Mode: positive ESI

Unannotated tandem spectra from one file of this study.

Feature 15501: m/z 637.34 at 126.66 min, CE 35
strong (>30%): 525.28
weak (<5%): 469.37 581.27

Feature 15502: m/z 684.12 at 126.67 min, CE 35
strong (>30%): 358.80 429.04
medium (5-30%): 341.12 355.15 684.36
weak (<5%): 268.86 284.97 298.41 325.19 357.33 401.37 445.12 461.91 526.35 594.85 596.08 603.71 619.48 625.19 640.24 665.14 666.13

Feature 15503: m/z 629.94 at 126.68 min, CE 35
strong (>30%): 381.81 383.86 401.20 401.81 419.58 559.33 611.12 612.61 627.43 629.96
medium (5-30%): 364.15 366.08 451.16 461.46 510.35 540.21 543.02 561.21 572.12 587.25 604.35 613.76

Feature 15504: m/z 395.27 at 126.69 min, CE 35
strong (>30%): 339.13 354.18 380.10
medium (5-30%): 238.83 282.23 283.41 286.88 313.10 319.09 322.68 337.23 338.04 352.71 368.17 370.20 370.92 376.50 377.24 378.89 380.99 390.96 395.17

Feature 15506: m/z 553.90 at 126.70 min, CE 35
strong (>30%): 435.20 473.96 476.30 481.34 482.76 483.46 485.80 496.31 497.23 498.16 509.57 511.15 515.45 526.03 534.21 535.13 536.22 537.13 537.96 539.06 545.76 554.17

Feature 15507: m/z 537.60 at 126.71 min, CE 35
strong (>30%): 299.47 326.86 521.11 522.12
medium (5-30%): 280.12 281.65 282.31 300.12 309.21 317.11 317.77 435.01 465.64 473.37 481.26 486.29 509.08 513.32 519.30 520.37 523.22 537.81

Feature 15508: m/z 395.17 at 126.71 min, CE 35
strong (>30%): 313.22 338.04 339.14 354.05 379.84 390.22
medium (5-30%): 280.25 311.02 319.30 335.17 336.30 340.10 350.13 368.20 370.45 371.45 374.72 376.40 381.12 385.95 391.25 392.19

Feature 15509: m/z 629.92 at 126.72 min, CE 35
strong (>30%): 364.25 366.25 381.94 384.02 401.70 419.11 433.14 486.73 501.52 524.15 552.95 557.88 564.93 585.04 587.30 609.29 610.69 611.53 612.81 624.28 627.49 629.96

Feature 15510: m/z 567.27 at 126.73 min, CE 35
strong (>30%): 309.43 310.20 311.30 327.75 328.85 356.07 566.93
medium (5-30%): 281.16 282.31 283.26 300.04 300.89 307.13 338.40 353.97 355.14 403.01 510.49 511.27 549.35 551.25 552.23

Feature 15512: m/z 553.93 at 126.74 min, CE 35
strong (>30%): 384.71 460.15 463.38 493.37 496.33 497.31 535.40 536.21 538.25 542.73 553.73
medium (5-30%): 316.43 391.79 431.27 443.04 445.71 465.23 473.57 480.08 484.62 498.23 510.72

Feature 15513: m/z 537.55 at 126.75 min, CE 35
strong (>30%): 521.05 522.20
medium (5-30%): 282.12 299.92 326.92 398.60 519.40 537.86
weak (<5%): 324.67 425.67 429.03 452.81 471.86 473.06 480.78 481.75 493.65 494.27 523.15 526.01 528.91 530.73

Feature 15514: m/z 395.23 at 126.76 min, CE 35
strong (>30%): 335.22 352.93 354.09
medium (5-30%): 267.54 311.20 313.32 323.18 337.06 338.08 339.19 340.98 351.14 367.06 368.89 371.74 377.38 379.97 381.28 389.31 391.17 392.36 395.26
